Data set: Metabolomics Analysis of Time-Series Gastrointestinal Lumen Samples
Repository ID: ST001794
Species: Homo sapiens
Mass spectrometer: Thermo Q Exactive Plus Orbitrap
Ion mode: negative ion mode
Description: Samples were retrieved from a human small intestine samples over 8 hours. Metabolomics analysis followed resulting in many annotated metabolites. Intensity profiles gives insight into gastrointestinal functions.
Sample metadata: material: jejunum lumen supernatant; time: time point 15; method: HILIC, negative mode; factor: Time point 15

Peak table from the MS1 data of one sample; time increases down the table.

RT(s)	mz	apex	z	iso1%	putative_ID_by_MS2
276	100.932	1.2e6	-	-
277	482.293	1.5e6	1	28
279	89.023	1.3e6	-	-
281	91.002	8.3e5	-	-
282	242.052	9.5e5	1	6	C7H8N5O5-
282	100.932	1.1e6	-	-
282	216.050	2.2e6	1	8
282	225.087	1.9e6	1	11	C10H13N2O4-
284	91.002	8.3e5	-	-
284	89.023	1.6e6	-	-
285	100.932	9.4e5	-	-
287	91.002	9.3e5	-	-
287	100.932	7.7e5	-	-
287	511.300	6.2e5	1	32
288	89.023	8.7e5	1	3
289	91.002	9.3e5	-	-
290	448.334	9.4e5	1	27
290	112.076	1.6e6	-	-
292	448.305	1.8e8	1	29
292	897.619	2.2e6	1	49
292	112.076	2.0e6	-	-
294	91.002	8.7e5	-	-
296	112.079	6.9e5	-	-
297	112.076	1.3e6	-	-
297	91.002	9.8e5	-	-
299	91.002	9.0e5	-	-
300	89.023	1.3e6	-	-
300	100.932	6.8e5	-	-
301	91.002	9.0e5	-	-
302	100.932	6.7e5	-	-
303	100.932	6.7e5	-	-
303	199.060	1.8e6	1	10	C9H11O5-
303	89.023	1.7e6	-	-
303	91.002	8.7e5	-	-
303	132.866	7.0e5	-	-
304	89.023	1.7e6	-	-
304	132.866	7.2e5	-	-
305	91.002	8.7e5	-	-
306	243.061	2.1e6	1	10
306	279.038	8.1e5	1	11
306	289.067	7.5e5	1	10
306	112.050	1.7e6	1	8
307	112.050	4.0e6	1	4
308	115.069	1.4e6	-	-
308	254.622	1.9e6	2	30
308	510.251	1.8e6	1	29	C26H40NO7S-
308	506.347	1.6e6	1	31
312	132.866	7.3e5	-	-
313	91.002	8.1e5	-	-
313	496.272	2.7e6	1	31
314	132.866	7.4e5	-	-
314	184.060	1.3e6	1	9	C8H10NO4-
316	91.002	8.3e5	-	-
318	512.769	6.4e5	1	14
319	512.267	2.2e7	1	29	C26H43NO7S [M-H]-
319	255.630	3.3e6	2	29
319	510.251	9.6e5	1	35
319	91.002	8.3e5	-	-
320	89.023	1.3e6	-	-
321	241.118	8.6e6	1	12	C11H17N2O4-
321	498.288	2.8e6	1	29
321	91.002	8.6e5	-	-
321	483.244	7.4e5	1	28	C22H35N4O8-
322	194.102	1.1e6	1	8
323	89.023	1.5e6	-	-
323	512.303	1.0e6	1	30
325	251.078	9.4e5	1	12
327	132.866	8.1e5	-	-
328	91.002	8.1e5	-	-
328	134.864	6.6e5	-	-
329	91.002	8.2e5	-	-
330	91.002	9.3e5	-	-
332	498.288	2.2e8	1	30
332	501.287	2.7e6	1	19
332	124.572	2.5e6	-	-
332	124.575	1.2e6	-	-
332	498.085	9.8e5	1	29
332	124.822	7.5e5	-	-
332	498.501	7.5e5	1	28
334	496.273	7.4e5	1	27
335	554.344	8.6e5	1	26
336	293.629	1.1e6	2	32
336	91.002	8.9e5	-	-
337	89.023	1.0e6	-	-
337	540.329	5.3e6	1	28
338	356.254	6.9e5	1	16
339	556.329	1.6e7	1	33
339	507.222	6.8e5	1	28
340	279.613	1.1e7	2	32
340	476.277	1.2e6	1	26
340	280.611	8.2e5	2	33
340	514.283	6.4e5	1	25
340	89.023	8.5e5	-	-
341	197.067	2.4e6	1	8	5-Acetylamino-6-amino-3-methyluracil, C7H10N4O3 [M-H]-
341	243.043	1.4e6	1	9
342	277.155	1.1e6	1	15
343	111.030	6.7e5	-	-
343	154.036	1.6e6	1	5
344	554.314	2.2e6	1	33
344	462.285	1.5e6	1	28
344	91.002	8.5e5	-	-
344	241.118	7.4e5	1	11	C11H17N2O4-
346	297.118	6.4e5	1	13
347	277.155	2.1e6	1	16
347	91.002	8.1e5	-	-
348	280.621	1.2e7	2	31
348	562.250	3.2e6	1	31
348	279.613	1.5e6	2	26
348	281.619	8.5e5	2	28
349	157.035	4.5e6	1	4	C4H5N4O3-
350	473.275	1.3e6	1	26
351	89.023	8.7e5	-	-
351	328.161	8.7e5	2	38
352	464.277	1.1e6	1	22
353	316.996	2.8e6	1	12	C11H9O9S-
353	91.002	8.5e5	-	-
354	481.243	6.3e6	1	28
354	275.103	7.0e5	1	17
355	367.102	5.2e6	1	19	3-O-Feruloylquinic acid, C17H20O9 [M-H]-
355	91.002	8.3e5	-	-
355	342.239	1.1e6	1	18
357	209.065	2.2e6	1	8
357	199.037	1.4e6	1	7
357	355.166	2.7e6	2	41
358	489.269	8.2e5	1	25
359	464.300	1.6e6	1	28
360	91.002	8.8e5	-	-
360	185.030	6.1e6	1	5
360	228.036	4.1e6	1	7	C6H6N5O5-
360	142.024	1.5e6	1	5
360	140.009	6.1e5	1	5
360	512.267	7.7e5	1	30
361	723.380	1.4e6	1	39
362	263.103	7.6e5	1	14
363	526.246	1.4e6	1	29
365	328.161	6.2e5	2	36
365	473.144	7.3e5	1	25
366	181.035	5.0e6	1	6
366	91.002	8.8e5	-	-
366	363.080	7.3e5	1	17
366	94.979	6.4e5	-	-
369	528.298	1.0e6	1	31
369	91.002	8.4e5	-	-
370	316.165	1.7e6	1	17
370	514.283	1.2e6	1	31
371	91.002	8.6e5	-	-
371	231.931	1.0e6	-	-
372	243.170	4.9e6	1	14
372	493.243	7.8e5	1	29
373	227.103	2.6e6	1	11
373	263.139	6.6e5	1	17
375	116.077	2.7e6	-	-
375	464.300	2.8e8	1	29
375	116.075	3.0e6	-	-
375	116.326	8.9e5	-	-
378	514.282	2.2e8	1	29
378	128.570	2.4e6	-	-
378	517.281	2.3e6	1	19
378	128.573	1.2e6	-	-
378	128.821	7.2e5	-	-
378	91.002	1.0e6	-	-
380	91.002	9.2e5	-	-
380	277.155	9.3e5	1	16	C15H21N2O3-
382	528.262	8.0e6	1	30
382	263.627	1.2e6	2	29
382	91.002	9.3e5	-	-
385	287.611	1.2e6	2	31
385	91.002	8.4e5	-	-
388	288.619	2.5e6	2	31
388	578.245	8.9e5	1	32
388	367.102	4.5e6	1	19	3-O-Feruloylquinic acid, C17H20O9 [M-H]-
389	91.002	8.4e5	-	-
389	231.931	1.2e6	-	-
390	91.002	8.3e5	-	-
392	259.075	2.3e6	1	11
393	524.298	1.4e6	1	28	LPS 18:0, C24H48NO9P [M-H]-
394	91.002	8.5e5	-	-
395	181.035	4.2e6	1	7	C6H5N4O3-
399	228.036	9.9e6	1	7	C6H6N5O5-
399	457.081	8.6e5	1	14
399	596.147	7.0e5	1	28
400	185.030	2.0e6	1	6
402	91.002	8.5e5	-	-
402	166.016	7.2e5	1	5
405	411.075	7.6e5	1	12
405	182.031	2.1e6	1	6	C5H4N5O3-
406	263.139	6.1e5	1	15	Valylphenylalanine, C14H20N2O3 [M-H]-
407	229.155	2.0e6	1	13	C11H21N2O3-
409	197.807	3.9e6	-	-
409	195.810	3.6e6	-	-
409	160.841	3.4e6	-	-
409	255.821	2.4e6	-	-
409	257.818	2.1e6	-	-
409	259.815	6.9e5	-	-
410	162.838	3.0e6	1	4
410	92.926	1.3e6	-	-
410	94.923	8.4e5	-	-
410	132.866	7.4e5	-	-
410	208.933	1.0e6	-	-
411	134.893	8.3e5	-	-
